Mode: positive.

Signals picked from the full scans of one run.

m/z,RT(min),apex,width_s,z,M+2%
101.503,10.40,1.1e1,3,-,-
159.957,10.40,1.1e1,2,-,-
111.984,10.41,2.3e1,5,-,-
112.515,10.42,1.7e1,10,-,-
498.318,10.42,1.1e1,5,-,-
186.954,10.43,6.4e1,4,-,-
540.289,10.43,1.2e1,3,-,-
101.072,10.45,1.4e1,9,-,-
114.969,10.45,1.0e1,4,-,-
140.992,10.46,2.9e1,7,-,-
101.006,10.46,1.1e1,5,-,-
113.013,10.48,1.4e1,5,-,-
115.961,10.49,3.3e1,7,-,-
112.959,10.49,2.4e1,5,-,-
143.060,10.49,1.0e1,5,-,-
779.299,10.50,1.2e1,6,-,-
515.311,10.51,4.2e1,3,-,-
366.141,10.51,3.6e1,6,-,-
659.352,10.51,3.5e1,15,-,-
706.331,10.51,2.7e1,3,-,-
677.374,10.51,2.5e1,5,-,-
285.113,10.52,2.5e1,7,-,-
705.816,10.52,2.5e1,4,-,-
286.112,10.52,1.9e1,3,-,-
704.810,10.53,2.2e1,4,-,-
696.368,10.53,2.1e1,6,-,-
171.984,10.53,1.5e1,5,-,-
366.632,10.53,1.5e1,6,-,-
741.265,10.53,1.0e1,3,-,-
521.274,10.53,9.9e0,6,-,-
568.234,10.53,9.9e0,5,-,-
243.209,10.54,2.4e1,9,-,-
728.288,10.54,1.3e1,5,-,-
358.157,10.54,1.3e1,5,-,-
157.086,10.54,1.0e1,9,-,-
706.315,10.56,2.1e1,6,-,-
309.207,10.56,1.2e1,4,-,-
169.975,10.57,1.9e1,9,-,-
158.000,10.57,1.4e1,11,-,-
141.961,10.58,6.3e1,6,-,-
568.224,10.59,1.2e1,4,-,-
100.008,10.59,1.0e1,6,-,-
114.965,10.60,1.2e1,3,-,-
101.067,10.60,1.1e1,8,-,-
695.401,10.62,5.4e1,4,-,-
113.012,10.63,1.5e1,4,-,-
261.220,10.64,5.9e1,7,-,-
111.983,10.64,2.4e1,10,-,-
140.994,10.64,1.8e1,7,-,-
572.208,10.65,1.1e1,3,-,-
701.347,10.65,3.9e1,7,-,-
154.986,10.65,1.8e1,2,-,-
569.226,10.65,1.7e1,8,-,-
515.311,10.67,2.2e1,6,-,-
366.143,10.67,2.1e1,5,-,-
677.367,10.68,1.9e1,5,-,-
367.639,10.69,1.6e1,6,-,-
100.010,10.70,1.5e1,8,-,-
497.306,10.71,2.8e1,7,-,-
368.134,10.71,2.9e1,3,2,-
112.517,10.72,1.4e1,10,-,-
728.253,10.72,1.3e1,4,-,-
159.959,10.72,1.1e1,6,-,-
142.980,10.72,9.2e0,3,-,-
354.266,10.73,6.3e1,5,-,-
143.958,10.73,3.9e1,15,-,-
130.962,10.74,3.6e1,3,1,-
140.991,10.74,1.7e1,5,-,-
186.955,10.77,5.9e1,7,-,-
100.507,10.78,4.3e1,51,-,-
452.238,10.78,1.1e1,3,-,-
141.960,10.79,6.3e1,3,-,-
130.963,10.79,4.3e1,3,-,-
124.957,10.79,1.2e1,4,-,-
241.881,10.80,3.3e1,5,-,-
112.514,10.80,1.7e1,8,-,-
139.985,10.82,4.6e1,21,-,-
113.014,10.82,1.8e1,13,-,-
477.267,10.82,2.9e1,5,-,-
100.009,10.85,1.1e1,5,-,-
540.302,10.86,1.5e1,5,-,-
157.999,10.86,1.5e1,4,-,-
114.965,10.86,1.2e1,12,-,-
242.894,10.86,9.1e0,6,-,-
186.958,10.87,6.1e1,20,-,-
115.964,10.87,3.2e1,19,-,-
577.260,10.88,3.7e1,3,-,-
351.142,10.88,1.8e1,4,-,-
165.981,10.88,1.2e1,6,-,-
335.249,10.89,9.6e0,3,-,-
169.973,10.90,1.9e1,4,-,-
130.964,10.93,3.5e1,4,-,-
184.980,10.94,3.5e1,5,-,-
158.004,10.94,1.4e1,3,-,-
101.072,10.94,9.8e0,6,-,-
139.985,10.95,4.5e1,16,-,-
331.131,10.95,1.3e1,4,-,-
111.981,10.97,2.8e1,6,-,-
143.958,10.98,3.3e1,13,-,-
140.992,10.98,2.3e1,4,-,-
